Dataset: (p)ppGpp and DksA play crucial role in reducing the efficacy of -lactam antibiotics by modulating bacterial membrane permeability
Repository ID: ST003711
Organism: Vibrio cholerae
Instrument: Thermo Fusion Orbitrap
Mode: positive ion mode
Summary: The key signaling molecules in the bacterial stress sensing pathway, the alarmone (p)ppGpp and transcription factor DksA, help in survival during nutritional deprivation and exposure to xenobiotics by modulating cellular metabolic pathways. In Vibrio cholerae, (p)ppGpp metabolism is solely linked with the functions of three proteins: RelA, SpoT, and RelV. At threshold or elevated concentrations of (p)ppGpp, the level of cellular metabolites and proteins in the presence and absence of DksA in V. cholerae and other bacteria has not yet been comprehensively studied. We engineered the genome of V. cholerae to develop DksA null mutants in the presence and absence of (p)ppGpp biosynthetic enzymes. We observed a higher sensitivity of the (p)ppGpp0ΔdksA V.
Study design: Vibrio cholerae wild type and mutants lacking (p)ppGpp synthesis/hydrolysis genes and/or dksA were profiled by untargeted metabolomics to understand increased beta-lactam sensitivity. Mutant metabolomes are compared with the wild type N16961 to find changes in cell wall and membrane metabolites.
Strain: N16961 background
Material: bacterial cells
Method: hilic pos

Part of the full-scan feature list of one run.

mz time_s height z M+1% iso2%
300.290 105 1.7e4 - - -
286.103 105 9.4e3 - - -
328.358 105 8.9e3 - - -
112.076 105 7.1e3 - - -
413.217 105 6.7e3 - - -
818.359 105 6.2e3 - - -
217.107 105 5.7e3 - - -
362.327 107 6.4e4 1 25 -
758.920 107 5.9e4 - - -
750.932 107 4.7e4 - - -
335.254 107 4.3e4 1 20 -
274.317 107 3.8e4 - - -
573.988 107 2.5e4 - - -
572.990 107 2.4e4 - - -
274.323 107 2.3e4 - - -
274.543 107 2.1e4 - - -
274.004 107 1.9e4 - - -
571.991 107 1.6e4 - - -
730.999 107 1.4e4 - - -
748.934 107 1.3e4 - - -
301.114 107 1.0e4 - - -
364.261 107 8.6e3 - - -
221.138 107 7.6e3 - - -
267.172 107 6.3e3 - - -
207.159 107 5.4e3 - - -
314.342 109 6.7e4 1 18 -
230.248 109 3.8e4 - - -
272.259 109 3.1e4 - - -
574.987 109 2.5e4 - - -
343.296 109 2.5e4 - - -
256.264 109 2.1e4 - - -
736.990 109 1.8e4 - - -
274.009 109 1.7e4 - - -
895.003 109 1.2e4 - - -
90.055 109 1.1e4 - - -
277.281 109 1.1e4 - - -
570.992 109 9.7e3 - - -
617.525 109 9.3e3 - - -
273.997 109 8.7e3 - - -
287.222 109 8.4e3 - - -
94.032 109 8.4e3 - - -
127.050 109 8.3e3 - - -
349.055 109 8.2e3 - - -
99.081 109 6.7e3 - - -
388.342 109 6.4e3 - - -
275.485 111 5.1e4 - - -
273.071 111 4.9e4 - - -
260.258 111 3.9e4 - - -
150.055 111 3.8e4 - - -
372.347 111 3.3e4 1 29 -
248.249 111 2.8e4 - - -
350.512 111 1.2e4 - - -
274.554 111 1.1e4 - - -
404.374 111 9.9e3 - - -
177.066 112 1.5e4 - - -
349.514 112 1.3e4 - - -
334.295 112 1.2e4 - - -
893.006 112 8.0e3 - - -
888.533 112 6.9e3 - - -
176.092 114 2.1e4 - - -
376.342 114 1.9e4 - - -
158.081 114 1.4e4 - - -
362.974 116 1.8e4 - - -
726.528 116 1.7e4 1 51 -
344.352 116 1.4e4 - - -
148.097 116 9.7e3 - - -
376.015 116 8.0e3 - - -
360.977 118 4.5e4 - - -
170.081 118 2.1e4 - - -
356.983 118 2.0e4 - - -
482.324 118 1.4e4 - - -
566.519 118 1.3e4 1 43 -
483.020 118 1.1e4 - - -
348.515 118 9.2e3 - - -
494.324 118 9.0e3 - - -
724.013 118 6.3e3 - - -
565.521 119 2.2e4 - - -
156.984 119 1.6e4 - - -
610.056 119 1.2e4 - - -
429.019 119 1.1e4 - - -
121.040 121 4.4e4 - - -
442.060 121 3.7e4 1 25 -
720.019 121 2.2e4 - - -
300.326 121 1.7e4 - - -
307.974 121 1.6e4 - - -
232.227 121 1.6e4 - - -
303.979 121 1.5e4 - - -
518.265 121 1.5e4 - - -
291.038 121 1.5e4 - - -
823.068 121 1.4e4 - - -
348.311 121 1.3e4 - - -
163.123 121 9.5e3 - - -
430.017 121 9.0e3 - - -
286.044 121 8.1e3 - - -
368.546 121 7.4e3 - - -
252.973 121 5.3e3 - - -
872.077 123 7.0e4 - - -
658.067 123 6.8e4 1 10 103
871.078 123 5.4e4 - - -
181.038 123 5.2e4 - - -
503.051 123 4.8e4 - - -
389.057 123 4.7e4 - - -
561.527 123 4.2e4 - - -
232.044 123 4.1e4 - - -
418.554 123 4.0e4 - - -
339.049 123 3.9e4 - - -
366.549 123 3.7e4 - - -
495.063 123 3.7e4 - - -
88.064 123 3.7e4 - - -
230.047 123 3.5e4 - - -
473.554 123 3.4e4 - - -
419.552 123 3.2e4 - - -
549.065 123 3.1e4 - - -
471.557 123 2.9e4 - - -
724.530 123 2.9e4 - - -
392.052 123 2.8e4 - - -
884.538 123 2.7e4 1 86 60
722.533 123 2.6e4 - - -
417.555 123 2.5e4 - - -
725.529 123 2.5e4 - - -
311.549 123 2.2e4 - - -
718.022 123 2.2e4 - - -
337.052 123 2.2e4 - - -
821.070 123 2.1e4 - - -
305.976 123 2.1e4 - - -
552.559 123 2.0e4 - - -
474.553 123 2.0e4 - - -
470.559 123 2.0e4 - - -
71.037 123 1.9e4 - - -
881.543 123 1.9e4 - - -
611.055 123 1.8e4 - - -
982.078 123 1.8e4 - - -
363.554 123 1.8e4 - - -
869.081 123 1.7e4 - - -
873.575 123 1.6e4 1 84 -
341.045 123 1.6e4 - - -
194.070 123 1.5e4 - - -
505.048 123 1.5e4 - - -
979.082 123 1.5e4 - - -
421.549 123 1.5e4 - - -
978.083 123 1.4e4 - - -
714.564 123 1.4e4 - - -
416.557 123 1.3e4 - - -
616.527 123 1.2e4 - - -
310.550 123 1.1e4 - - -
666.055 123 1.1e4 - - -
711.569 123 1.1e4 - - -
601.069 123 1.1e4 - - -
73.034 123 1.1e4 - - -
199.970 123 9.8e3 - - -
411.983 123 9.1e3 - - -
654.073 123 9.1e3 - - -
519.987 123 8.7e3 - - -
452.045 123 8.2e3 - - -
484.019 123 7.4e3 - - -
825.064 123 7.1e3 - - -
517.990 123 7.1e3 - - -
927.077 123 6.5e3 - - -
377.014 123 5.4e3 - - -
395.048 125 5.7e4 - - -
563.524 125 5.5e4 - - -
662.061 125 5.4e4 - - -
609.058 125 5.2e4 - - -
564.522 125 4.4e4 - - -
365.550 125 4.3e4 - - -
728.005 125 4.0e4 - - -
603.067 125 3.9e4 - - -
364.552 125 3.8e4 - - -
656.070 125 3.4e4 - - -
870.080 125 3.2e4 - - -
344.041 125 3.1e4 - - -
472.556 125 3.0e4 - - -
450.048 125 2.8e4 - - -
664.058 125 2.6e4 - - -
604.065 125 2.6e4 - - -
234.041 125 2.4e4 - - -
367.548 125 2.3e4 - - -
721.534 125 2.2e4 - - -
819.074 125 2.2e4 - - -
882.542 125 2.2e4 - - -
420.551 125 2.2e4 - - -
716.026 125 2.1e4 - - -
397.045 125 1.9e4 - - -
312.547 125 1.9e4 - - -
394.049 125 1.8e4 - - -
560.528 125 1.7e4 - - -
196.067 125 1.7e4 - - -
553.557 125 1.6e4 - - -
90.061 125 1.6e4 - - -
713.566 125 1.6e4 - - -
548.066 125 1.5e4 - - -
981.079 125 1.4e4 - - -
712.568 125 1.4e4 - - -
313.546 125 1.3e4 - - -
526.557 125 1.3e4 - - -
817.077 125 1.2e4 - - -
720.536 125 1.2e4 - - -
108.993 125 1.2e4 - - -
551.560 125 1.2e4 - - -
390.055 125 1.0e4 - - -
876.570 125 1.0e4 - - -
449.049 125 9.3e3 - - -
197.973 125 9.2e3 - - -
615.528 125 9.1e3 - - -
525.559 125 9.1e3 - - -
627.990 125 8.7e3 - - -
725.050 125 8.7e3 - - -
482.022 125 8.6e3 - - -
871.577 125 8.2e3 - - -
559.529 125 7.6e3 - - -
413.980 125 7.5e3 - - -
710.571 125 6.0e3 - - -
562.525 127 5.0e4 - - -
723.532 127 2.8e4 - - -
741.984 127 2.8e4 - - -
258.279 127 2.1e4 - - -
722.016 127 1.3e4 - - -
714.029 127 1.2e4 - - -
91.967 127 1.2e4 - - -
678.997 127 8.2e3 - - -
137.046 128 4.8e4 - - -
492.249 128 2.9e4 1 25 -
270.316 128 2.1e4 - - -
680.993 128 7.2e3 - - -
235.190 128 5.6e3 - - -
758.920 130 7.0e4 - - -
750.932 130 4.9e4 - - -
246.097 130 4.8e4 - - -
270.097 130 4.2e4 - - -
490.233 130 3.9e4 1 17 -
771.861 130 3.6e4 - - -
264.108 130 3.5e4 - - -
760.917 130 3.2e4 - - -
192.052 130 2.8e4 - - -
736.955 130 2.4e4 - - -
738.952 130 2.1e4 - - -
161.092 130 2.0e4 - - -
528.189 130 1.7e4 - - -
144.066 130 1.1e4 - - -
530.205 130 1.1e4 - - -
628.383 130 1.1e4 2 54 -
86.060 130 6.9e3 - - -
388.342 130 6.1e3 - - -
256.264 130 6.0e3 - - -
685.204 130 5.8e3 - - -
112.076 130 5.3e3 - - -
777.852 132 7.2e4 - - -
773.858 132 5.5e4 - - -
796.785 132 4.9e4 - - -
779.849 132 4.6e4 - - -
798.782 132 4.5e4 - - -
817.714 132 4.4e4 - - -
794.788 132 3.7e4 - - -
815.717 132 3.4e4 - - -
800.779 132 3.2e4 - - -
819.711 132 3.0e4 - - -
840.641 132 3.0e4 - - -
801.740 132 2.7e4 - - -
821.708 132 2.6e4 - - -
792.791 132 2.3e4 - - -
349.055 132 2.2e4 - - -
799.743 132 2.1e4 - - -
780.811 132 1.8e4 - - -
219.209 132 1.8e4 - - -
803.737 132 1.5e4 - - -
464.218 132 1.3e4 - - -
297.217 132 1.2e4 - - -
140.082 132 1.1e4 - - -
167.093 132 8.9e3 - - -
346.234 132 6.9e3 - - -
123.092 132 6.8e3 - - -
221.138 132 6.4e3 - - -
258.108 134 6.6e4 - - -
360.202 134 4.0e4 1 18 -
302.064 134 3.8e4 - - -
838.644 134 2.8e4 - - -
836.646 134 2.5e4 - - -
861.570 134 2.0e4 - - -
859.573 134 1.9e4 - - -
880.502 134 1.9e4 - - -
842.638 134 1.9e4 - - -
813.720 134 1.8e4 - - -
822.669 134 1.8e4 - - -
820.672 134 1.8e4 - - -
111.055 134 1.6e4 - - -
864.528 134 1.5e4 - - -
843.599 134 1.5e4 - - -
857.576 134 1.5e4 - - -
845.596 134 1.5e4 - - -
882.499 134 1.4e4 - - -
824.666 134 1.4e4 - - -
823.705 134 1.4e4 - - -
424.246 134 1.3e4 - - -
863.567 134 1.3e4 - - -
885.457 134 1.3e4 - - -
884.496 134 1.2e4 - - -
866.525 134 1.2e4 - - -
307.082 134 1.1e4 - - -
826.664 134 1.1e4 - - -
847.593 134 1.0e4 - - -
878.505 134 1.0e4 - - -
899.434 134 1.0e4 - - -
887.454 134 9.7e3 - - -
72.081 134 8.4e3 - - -
868.522 134 8.3e3 - - -
126.066 134 8.1e3 - - -
728.463 134 8.1e3 - - -
606.370 134 7.9e3 - - -
672.409 134 7.8e3 - - -
381.015 134 7.4e3 - - -
889.452 134 6.8e3 - - -
865.564 134 6.0e3 - - -
159.113 134 5.7e3 - - -
115.050 134 5.6e3 - - -
694.422 134 5.4e3 - - -
178.951 135 4.2e4 - - -
246.784 135 3.4e4 - - -
130.086 135 2.9e4 - - -
188.825 135 2.3e4 - - -
903.429 135 1.1e4 - - -
905.426 135 9.9e3 - - -
906.387 135 9.9e3 - - -
901.432 135 9.6e3 - - -
929.314 135 9.6e3 - - -
862.531 135 8.6e3 - - -
908.384 135 7.8e3 - - -
302.746 135 6.6e3 - - -
904.390 135 6.4e3 - - -
370.981 135 6.2e3 - - -
184.181 135 6.1e3 - - -
910.381 135 5.6e3 - - -
136.105 135 5.3e3 - - -
302.207 137 6.0e4 1 14 -
538.244 137 4.6e4 1 39 -
394.649 137 4.5e4 - - -
264.755 137 3.7e4 - - -
318.720 137 3.6e4 - - -
244.787 137 3.3e4 - - -
396.647 137 3.0e4 - - -
460.269 137 2.4e4 - - -
414.215 137 2.3e4 - - -
230.248 137 2.3e4 - - -
340.163 137 1.5e4 - - -
216.159 137 1.5e4 - - -
304.743 137 1.0e4 - - -
376.678 137 9.4e3 - - -
419.671 137 9.1e3 - - -
266.753 137 8.7e3 - - -
548.506 137 8.6e3 - - -
924.358 137 7.9e3 - - -
273.803 137 7.9e3 - - -
169.037 137 7.0e3 - - -
314.217 137 6.8e3 - - -
96.045 137 6.7e3 - - -
537.166 137 6.6e3 - - -
205.086 137 6.0e3 - - -
90.055 137 5.9e3 - - -
178.123 137 5.4e3 - - -
114.894 139 6.5e4 - - -
334.693 139 5.7e4 - - -
338.688 139 5.3e4 - - -
410.623 139 5.3e4 - - -
412.621 139 4.1e4 - - -
468.582 139 4.0e4 - - -
484.556 139 3.6e4 - - -
470.579 139 3.6e4 - - -
454.171 139 3.5e4 - - -
486.553 139 3.2e4 - - -
322.714 139 3.0e4 - - -
488.550 139 2.7e4 - - -
125.036 139 2.6e4 - - -
408.626 139 2.5e4 - - -
414.618 139 2.3e4 - - -
392.652 139 2.3e4 - - -
544.512 139 2.2e4 - - -
340.686 139 2.1e4 - - -
560.486 139 2.1e4 - - -
472.576 139 2.0e4 - - -
361.712 139 2.0e4 - - -
161.995 139 2.0e4 - - -
199.951 139 1.9e4 - - -
558.488 139 1.8e4 - - -
466.585 139 1.8e4 - - -
542.514 139 1.8e4 - - -
235.119 139 1.8e4 - - -
378.675 139 1.7e4 - - -
562.483 139 1.7e4 - - -
119.061 139 1.6e4 - - -
437.642 139 1.6e4 - - -
546.509 139 1.5e4 - - -
618.444 139 1.5e4 - - -
454.605 139 1.5e4 - - -
452.608 139 1.5e4 - - -
398.644 139 1.5e4 - - -
248.781 139 1.4e4 - - -
380.673 139 1.3e4 - - -
528.538 139 1.3e4 - - -
365.707 139 1.3e4 - - -
620.441 139 1.3e4 - - -
495.601 139 1.2e4 - - -
